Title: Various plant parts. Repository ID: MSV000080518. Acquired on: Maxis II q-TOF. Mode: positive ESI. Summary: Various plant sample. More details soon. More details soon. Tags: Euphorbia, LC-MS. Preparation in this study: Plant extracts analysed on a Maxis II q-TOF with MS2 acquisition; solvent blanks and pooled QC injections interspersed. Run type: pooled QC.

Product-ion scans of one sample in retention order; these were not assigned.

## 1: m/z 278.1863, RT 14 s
91.055 5
105.069 9
117.068 5
155.085 5
179.087 2
192.089 2
218.112 4
233.132 26
234.139 3
278.189 100

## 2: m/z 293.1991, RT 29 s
107.048 6
111.043 7
112.039 12
128.118 100
129.121 26
149.096 5
199.059 15
206.152 12
259.079 17
277.226 10

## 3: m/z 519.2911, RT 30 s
128.118 100
129.120 9
231.121 8
241.215 4
299.198 18
300.201 4
397.167 15
501.178 36
502.180 10
519.293 11

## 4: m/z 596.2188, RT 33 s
128.119 4
148.075 100
149.076 6
269.084 3
431.138 2
434.180 3
596.222 29

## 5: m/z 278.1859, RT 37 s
91.055 5
105.068 5
107.046 2
117.068 14
149.021 2
155.083 4
191.087 6
233.131 21
234.134 5
278.189 100

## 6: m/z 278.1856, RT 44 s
91.056 6
105.071 10
117.071 9
155.084 5
179.086 2
191.084 6
218.106 2
233.131 32
234.135 5
278.189 100

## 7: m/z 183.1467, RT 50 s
72.083 28
97.970 3
141.954 3
156.137 100
157.141 11
159.968 9
183.147 41

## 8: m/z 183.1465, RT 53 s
70.049 4
72.083 75
97.971 6
141.955 10
141.985 4
156.136 100
156.159 6
159.966 5
177.972 5
183.147 46

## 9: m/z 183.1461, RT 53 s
72.082 48
86.952 4
98.975 4
123.082 3
125.077 3
126.927 4
141.962 6
156.137 100
157.138 11
183.149 44

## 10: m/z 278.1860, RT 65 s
91.054 5
105.070 4
117.069 4
118.083 2
155.084 3
178.074 3
191.086 4
233.132 31
234.136 6
278.188 100

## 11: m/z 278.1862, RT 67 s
91.054 5
105.070 3
117.069 9
155.088 1
191.082 5
192.090 1
205.097 2
233.132 23
234.141 2
278.189 100

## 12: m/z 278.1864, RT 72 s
91.053 3
105.067 8
117.070 7
155.085 4
178.075 2
179.083 3
191.081 5
233.131 28
234.133 5
278.189 100

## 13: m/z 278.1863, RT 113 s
91.055 5
92.058 3
105.069 8
117.070 4
129.069 2
149.019 3
205.103 3
233.131 23
234.131 2
278.189 100

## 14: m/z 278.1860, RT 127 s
91.054 2
105.068 4
117.069 5
149.022 2
155.083 3
191.087 6
218.108 3
233.131 17
234.134 2
278.189 100

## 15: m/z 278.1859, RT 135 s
91.053 8
105.068 7
117.069 10
141.072 1
155.096 2
179.087 1
191.085 4
233.131 22
234.130 4
278.189 100

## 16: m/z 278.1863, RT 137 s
91.056 2
105.069 11
117.068 7
129.070 1
149.027 2
155.085 4
191.084 3
233.134 27
234.136 6
278.189 100

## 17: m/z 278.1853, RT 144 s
91.054 6
105.070 7
117.069 7
149.018 3
155.085 4
179.083 2
191.083 7
233.131 32
234.135 5
278.187 100

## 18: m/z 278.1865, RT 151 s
91.054 5
105.069 8
117.069 6
155.081 2
179.082 4
191.083 9
205.101 2
233.131 28
234.136 3
278.188 100

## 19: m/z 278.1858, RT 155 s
91.054 8
105.070 5
106.070 1
117.069 5
155.082 2
191.083 5
233.131 27
233.164 3
234.131 2
278.188 100

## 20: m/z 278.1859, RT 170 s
84.081 3
91.055 5
105.066 6
117.070 5
155.082 3
191.084 7
207.116 3
233.132 20
234.133 6
278.188 100

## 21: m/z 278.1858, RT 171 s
91.053 4
105.072 7
117.071 5
149.023 4
179.090 3
191.081 4
205.103 2
233.133 36
234.133 8
278.188 100

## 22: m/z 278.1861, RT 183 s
91.054 3
105.067 8
117.070 15
155.091 3
179.080 3
191.083 6
233.131 24
233.168 2
234.135 3
278.188 100

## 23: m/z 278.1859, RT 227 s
91.055 4
105.070 11
117.069 5
129.072 2
155.085 2
191.084 7
205.096 2
233.131 23
234.132 6
278.190 100

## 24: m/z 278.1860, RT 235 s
91.056 4
92.057 3
105.068 8
117.070 11
155.085 4
179.082 3
191.081 3
233.131 34
234.132 4
278.189 100

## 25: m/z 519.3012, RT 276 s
261.162 37
279.173 58
295.168 100
296.171 12
355.189 17
383.219 11
401.207 14
461.230 39
462.235 12
519.301 47

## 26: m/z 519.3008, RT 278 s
261.163 36
279.173 19
295.167 100
296.171 13
321.183 9
355.187 16
401.209 9
443.227 13
461.226 20
519.305 44

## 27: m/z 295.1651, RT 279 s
185.132 10
188.116 21
197.131 7
211.114 8
225.123 15
239.177 10
253.157 10
267.174 28
277.159 21
295.167 100

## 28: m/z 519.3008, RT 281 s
261.162 35
279.171 25
295.167 100
296.170 12
321.183 7
355.186 22
383.219 5
443.224 6
461.231 19
519.305 46

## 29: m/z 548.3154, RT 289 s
88.075 100
267.170 12
293.155 17
295.167 70
296.171 11
311.163 13
313.178 8
353.174 8
355.187 13
515.264 23

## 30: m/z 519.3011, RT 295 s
105.069 7
261.162 38
262.165 9
279.171 35
279.203 5
295.167 100
296.177 10
355.186 15
461.229 33
517.266 6

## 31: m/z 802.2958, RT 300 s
105.037 1
106.028 1
124.040 2
146.018 1
226.130 1
267.175 1
560.217 1
742.280 2
743.284 1
802.303 100

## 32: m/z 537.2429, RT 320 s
105.032 69
161.094 27
267.173 24
293.151 36
295.165 46
311.162 100
312.166 19
313.178 48
373.200 19
537.250 42

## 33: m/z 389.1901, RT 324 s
124.040 23
149.023 61
167.030 26
201.128 20
205.120 22
311.163 22
313.175 31
329.178 37
331.187 100
389.194 92

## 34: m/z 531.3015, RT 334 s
146.103 13
159.119 12
264.155 13
295.167 45
389.191 18
390.197 100
391.206 12
453.222 23
471.236 90
531.307 40

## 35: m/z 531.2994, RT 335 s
285.181 14
295.165 67
296.173 17
313.173 15
355.187 14
389.193 29
390.199 100
391.203 21
471.235 54
531.300 28

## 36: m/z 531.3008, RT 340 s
83.048 12
265.155 18
293.156 27
295.167 100
296.177 15
311.166 43
355.187 17
389.192 23
390.199 35
531.306 52

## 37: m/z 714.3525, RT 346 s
124.038 17
279.167 12
402.204 9
554.281 9
596.284 17
656.303 100
656.409 8
657.319 13
658.315 8
714.352 50

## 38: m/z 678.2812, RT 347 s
279.174 28
297.182 25
298.184 6
339.195 10
357.206 17
399.214 12
417.225 63
418.229 18
459.235 10
678.289 100

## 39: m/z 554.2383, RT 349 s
333.143 9
365.171 9
393.166 69
394.169 17
395.172 3
453.186 100
454.189 25
455.193 4
493.218 3
554.244 57

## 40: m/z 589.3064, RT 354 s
121.028 21
123.080 37
162.109 16
185.095 25
195.110 15
197.095 17
295.173 29
311.162 26
313.179 21
589.315 100

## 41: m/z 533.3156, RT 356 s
253.122 30
277.156 30
293.150 28
295.168 100
296.170 41
311.162 58
312.164 23
313.177 19
355.189 35
533.320 24

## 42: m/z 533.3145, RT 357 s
83.048 12
223.110 13
249.161 20
253.122 25
277.156 52
295.167 100
296.172 20
311.159 26
313.176 20
337.177 17

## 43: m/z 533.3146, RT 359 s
83.053 18
175.113 22
253.118 36
277.156 28
293.150 27
295.168 100
296.167 24
313.180 16
355.193 17
533.315 25

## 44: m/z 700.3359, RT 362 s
124.038 35
251.178 7
279.172 26
297.182 17
339.196 7
399.212 16
522.241 13
555.252 7
642.287 100
643.292 24

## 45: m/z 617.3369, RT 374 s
105.034 20
124.039 74
279.175 18
293.153 100
294.154 12
297.184 31
313.176 20
393.204 23
495.236 47
496.239 13

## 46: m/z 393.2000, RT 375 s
83.049 59
149.023 92
167.033 25
247.148 19
265.156 30
275.142 26
293.153 100
294.158 25
365.210 21
393.206 18

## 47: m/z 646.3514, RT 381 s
88.076 100
89.079 8
105.033 6
281.153 8
293.152 24
294.155 4
309.146 20
310.149 8
311.164 4
327.159 10

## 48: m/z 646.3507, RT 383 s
88.076 100
89.078 6
281.150 8
293.153 27
294.157 6
309.146 20
310.155 5
311.164 8
327.157 10
467.201 4

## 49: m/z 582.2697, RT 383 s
193.082 36
393.166 16
411.176 47
412.178 11
433.197 18
481.219 100
482.222 32
493.219 20
523.230 8
582.274 54

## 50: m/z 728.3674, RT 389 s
124.044 21
168.038 17
279.169 15
420.214 18
462.230 17
583.240 16
610.296 26
670.320 79
671.313 26
728.372 100

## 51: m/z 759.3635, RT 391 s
105.033 45
267.173 27
277.157 32
295.168 100
313.179 48
355.188 76
373.201 36
415.210 26
443.241 27
563.284 25

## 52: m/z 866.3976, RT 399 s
124.039 17
295.168 13
418.202 14
478.215 11
626.297 12
748.335 42
749.346 13
808.354 100
809.356 62
866.407 33

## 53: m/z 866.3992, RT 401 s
124.040 12
295.168 18
626.294 9
748.331 33
749.336 11
808.351 100
809.359 48
810.342 9
810.364 10
866.405 37

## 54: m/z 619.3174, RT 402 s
83.049 29
191.106 22
201.090 31
269.187 32
279.173 55
293.151 22
297.185 100
315.198 46
445.255 34
545.308 72

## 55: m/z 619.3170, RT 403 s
83.051 30
173.095 37
201.090 29
269.185 54
279.173 43
297.181 100
315.191 26
397.243 25
445.254 43
545.306 94

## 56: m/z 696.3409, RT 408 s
124.039 35
173.095 31
263.140 21
293.153 91
381.200 28
416.195 23
490.217 30
578.269 17
638.299 100
694.323 55

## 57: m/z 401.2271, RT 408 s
225.127 15
267.171 20
277.156 14
295.167 100
296.170 21
297.184 16
313.177 66
314.180 14
383.220 48
401.229 37

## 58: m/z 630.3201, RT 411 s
105.032 33
109.101 34
269.188 29
279.175 32
297.184 100
298.187 26
371.220 21
419.218 20
553.278 50
554.284 17

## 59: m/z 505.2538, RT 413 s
105.035 8
201.127 9
267.171 15
277.157 100
278.163 19
295.168 89
296.174 15
313.178 55
314.182 13
383.221 9

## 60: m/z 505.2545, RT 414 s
201.126 10
249.161 7
253.119 6
267.170 11
277.157 100
278.161 19
295.167 83
296.170 16
313.178 55
314.177 6

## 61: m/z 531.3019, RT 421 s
83.046 12
257.111 14
267.172 13
277.152 12
280.159 9
295.164 27
313.179 100
331.174 10
473.243 11
531.303 82

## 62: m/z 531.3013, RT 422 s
83.052 9
265.157 11
277.157 22
295.166 58
297.190 11
313.176 100
314.177 24
355.185 13
383.220 10
396.234 10

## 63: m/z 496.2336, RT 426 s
307.164 3
335.160 34
335.195 3
336.164 8
395.182 84
396.184 19
397.187 4
435.210 15
436.216 5
496.237 100

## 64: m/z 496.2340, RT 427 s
307.164 2
335.160 34
336.164 8
395.181 89
395.238 2
396.186 23
397.190 4
435.212 18
436.212 4
496.237 100

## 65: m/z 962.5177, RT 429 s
267.174 3
285.184 2
295.167 13
313.179 100
314.181 21
355.189 4
373.200 2
395.219 3
473.252 20
474.254 6

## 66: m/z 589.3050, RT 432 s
83.050 15
247.144 5
265.159 10
275.142 11
293.152 100
294.154 21
311.161 29
353.171 10
393.204 8
395.216 10

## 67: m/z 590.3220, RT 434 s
83.049 16
265.158 10
275.141 11
293.152 100
294.155 22
311.161 23
312.166 5
353.170 4
393.204 13
395.220 12

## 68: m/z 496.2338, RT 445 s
313.178 5
314.181 4
315.192 9
335.159 33
336.159 7
395.180 81
396.184 26
435.210 13
436.215 5
496.235 100

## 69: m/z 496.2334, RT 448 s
297.186 3
307.165 3
315.191 6
335.159 36
336.164 8
395.181 97
396.185 25
435.209 15
436.216 4
496.237 100

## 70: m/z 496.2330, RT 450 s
201.054 3
313.176 3
335.159 39
336.164 7
395.181 89
396.185 18
397.184 3
435.213 13
436.213 3
496.236 100

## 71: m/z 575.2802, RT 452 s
223.146 15
235.146 20
251.140 22
263.141 54
265.157 43
283.168 14
293.151 100
294.154 22
311.161 31
353.171 18

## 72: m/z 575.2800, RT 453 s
235.146 20
251.141 21
263.141 48
265.157 47
283.168 18
293.152 100
294.155 22
311.162 32
353.173 22
381.204 16

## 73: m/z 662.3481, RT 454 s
88.076 100
124.039 4
267.176 4
283.203 11
395.174 4
455.201 17
456.200 4
597.273 5
603.255 22
604.252 7

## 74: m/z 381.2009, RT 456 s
221.136 11
233.131 10
235.146 49
248.117 13
251.139 18
263.141 100
264.145 22
265.158 21
293.150 81
294.154 22

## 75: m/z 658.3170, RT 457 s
121.064 100
161.095 12
267.173 36
285.184 20
295.167 40
313.178 46
314.182 11
373.198 11
581.273 46
582.275 15

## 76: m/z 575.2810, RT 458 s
235.147 21
251.141 24
263.142 52
265.157 46
283.167 19
293.153 100
294.155 23
311.163 33
353.173 24
381.204 16

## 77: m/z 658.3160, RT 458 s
121.064 100
267.173 37
285.182 23
295.168 46
313.178 49
331.188 11
355.188 12
373.198 16
581.272 48
582.276 19

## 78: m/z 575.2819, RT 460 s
235.147 19
251.142 22
263.142 47
265.158 44
283.167 16
293.153 100
294.156 22
311.163 31
353.174 21
381.205 15

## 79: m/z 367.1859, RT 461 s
131.083 25
235.146 22
251.141 38
263.139 74
264.144 27
265.157 49
281.152 17
293.151 100
294.157 24
367.191 20

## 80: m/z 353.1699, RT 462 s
221.130 39
225.129 23
235.145 47
236.153 25
248.113 25
251.144 58
263.141 78
265.157 62
293.152 100
353.173 70

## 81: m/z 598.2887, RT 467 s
131.049 100
267.171 13
293.153 9
295.168 13
313.179 28
373.199 32
537.244 41
538.246 14
563.262 30
564.269 10

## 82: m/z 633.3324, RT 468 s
83.048 70
157.995 56
213.129 58
257.186 56
293.151 56
295.170 73
312.168 56
313.174 96
475.235 72
515.264 100

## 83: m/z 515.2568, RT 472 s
102.091 48
223.146 35
251.144 39
263.139 35
265.158 63
283.163 37
293.151 100
295.169 36
311.163 44
515.257 65

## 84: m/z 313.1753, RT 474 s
147.119 7
163.111 7
211.113 10
212.121 6
225.126 10
267.172 16
277.159 7
285.181 6
295.168 20
313.178 100

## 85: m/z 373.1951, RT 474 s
161.094 19
189.093 10
253.121 9
267.169 9
277.156 8
295.167 63
296.172 15
313.178 100
314.183 17
373.199 12

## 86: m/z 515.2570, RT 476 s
83.050 83
265.158 36
267.170 60
285.185 30
293.152 33
295.168 100
297.184 47
313.175 50
513.223 41
515.260 82

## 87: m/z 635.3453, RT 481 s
161.092 34
267.178 70
285.184 45
295.170 76
313.182 81
331.188 42
475.230 38
515.266 23
517.282 100
573.250 28

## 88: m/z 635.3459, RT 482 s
189.123 23
225.123 30
249.160 24
285.180 32
293.149 24
295.169 76
297.183 30
313.182 64
314.175 21
517.281 100

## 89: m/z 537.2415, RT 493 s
105.033 17
131.044 10
207.101 5
267.170 5
285.177 5
295.168 9
313.178 100
314.180 24
331.188 6
537.244 15

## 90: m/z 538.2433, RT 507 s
267.171 11
299.197 11
349.174 13
377.172 34
378.172 10
437.191 100
438.192 33
477.224 39
478.228 19
538.247 75

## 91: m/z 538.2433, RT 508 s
267.172 9
349.172 12
377.168 26
378.174 6
395.182 9
437.192 100
438.193 27
477.222 45
478.229 9
538.247 58

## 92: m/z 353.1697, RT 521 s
221.132 21
223.147 21
235.146 53
251.142 55
263.141 85
264.145 25
265.158 46
293.151 100
294.154 21
353.172 34

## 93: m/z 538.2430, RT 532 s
267.172 9
295.168 12
349.174 10
357.184 8
377.170 28
437.192 100
438.195 27
477.222 29
478.226 9
538.249 55

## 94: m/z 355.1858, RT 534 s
109.097 17
149.097 19
215.110 33
235.109 20
267.173 31
279.175 18
295.169 80
297.186 22
313.173 52
355.189 100

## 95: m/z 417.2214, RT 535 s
147.115 20
159.116 20
161.096 20
239.142 21
255.173 19
269.188 28
279.173 50
297.184 65
357.206 23
417.225 100

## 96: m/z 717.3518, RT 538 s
120.045 11
223.148 7
253.159 7
257.093 21
279.178 32
297.183 17
357.201 24
417.225 100
418.228 22
657.342 8

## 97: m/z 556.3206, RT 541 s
107.049 13
149.095 12
227.105 18
267.173 71
268.176 16
277.158 17
295.167 100
296.170 18
313.177 36
495.342 9

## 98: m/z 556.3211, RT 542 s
107.048 12
149.095 16
227.106 16
253.122 12
267.173 81
268.176 18
277.157 19
295.168 100
296.172 22
313.178 43

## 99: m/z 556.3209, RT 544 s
107.050 13
149.094 15
225.127 13
227.106 15
267.173 66
268.177 15
277.158 15
295.167 100
296.170 23
313.177 36

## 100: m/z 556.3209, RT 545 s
107.049 13
149.095 15
225.124 12
227.105 17
267.173 67
268.176 10
277.156 18
295.168 100
296.171 25
313.179 34

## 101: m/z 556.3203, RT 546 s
107.049 14
149.095 16
225.127 13
227.105 20
267.172 68
268.176 14
277.156 16
295.168 100
296.171 23
313.178 39

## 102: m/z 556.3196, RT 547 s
107.048 11
149.095 15
225.126 11
227.104 20
239.178 13
267.173 69
277.159 16
295.167 100
296.169 22
313.178 37

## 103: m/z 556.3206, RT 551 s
149.096 25
227.108 18
267.172 76
268.176 18
277.158 17
295.167 100
296.171 22
313.178 41
457.197 57
458.199 17

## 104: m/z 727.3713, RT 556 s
88.075 9
106.028 9
177.115 8
211.128 9
283.168 8
321.157 9
468.804 9
519.264 10
613.329 8
727.381 100

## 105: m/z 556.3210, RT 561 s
107.049 17
149.095 30
225.125 11
227.105 15
267.174 67
268.176 14
277.155 15
295.168 100
296.170 24
313.177 37

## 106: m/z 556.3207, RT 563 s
107.049 13
149.095 30
227.107 13
239.185 8
267.173 68
268.175 13
277.157 10
295.168 100
296.168 15
313.177 41

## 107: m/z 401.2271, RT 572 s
189.091 11
225.126 15
267.174 13
277.160 14
295.168 97
296.173 12
313.178 100
314.178 29
365.210 16
401.229 43

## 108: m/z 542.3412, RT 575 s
177.126 56
227.105 17
255.135 14
267.173 41
277.158 19
285.179 21
295.168 94
296.170 16
313.177 100
314.180 22

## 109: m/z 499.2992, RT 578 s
151.111 9
211.111 4
249.161 5
251.143 8
267.173 9
295.167 19
296.170 6
313.178 55
314.183 9
499.304 100

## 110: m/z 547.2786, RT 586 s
281.170 3
295.162 2
354.174 3
361.150 3
378.174 9
379.167 41
380.167 9
435.212 3
545.279 2
547.283 100

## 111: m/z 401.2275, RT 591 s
189.092 13
267.173 10
277.158 11
295.169 65
296.170 11
313.178 100
314.181 21
365.210 11
383.219 13
401.232 37

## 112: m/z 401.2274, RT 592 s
189.090 12
267.174 8
277.158 13
295.168 78
296.170 15
313.178 100
314.182 21
365.209 14
383.220 13
401.231 40

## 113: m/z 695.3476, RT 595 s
83.050 19
105.032 43
239.100 20
267.176 32
295.168 35
311.161 24
313.172 34
537.248 97
577.283 100
578.280 19

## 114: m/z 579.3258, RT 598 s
107.048 8
191.142 17
265.156 5
293.151 16
311.162 100
312.165 23
329.174 17
330.173 6
353.173 3
371.184 4

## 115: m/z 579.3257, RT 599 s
107.049 7
191.141 17
265.159 5
293.152 16
311.162 100
312.167 21
313.173 5
329.172 22
353.171 4
371.186 5

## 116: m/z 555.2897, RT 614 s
107.049 46
177.127 78
253.121 63
267.136 36
267.173 24
279.133 16
295.165 37
313.178 100
314.181 22
555.293 98

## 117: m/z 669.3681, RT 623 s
159.079 21
173.097 36
265.153 20
267.173 37
277.156 100
295.170 74
313.174 64
337.182 27
355.189 19
443.236 25

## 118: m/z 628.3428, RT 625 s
88.076 12
107.049 18
149.094 17
265.156 17
275.140 8
283.167 17
293.152 35
294.156 9
311.162 100
312.165 20
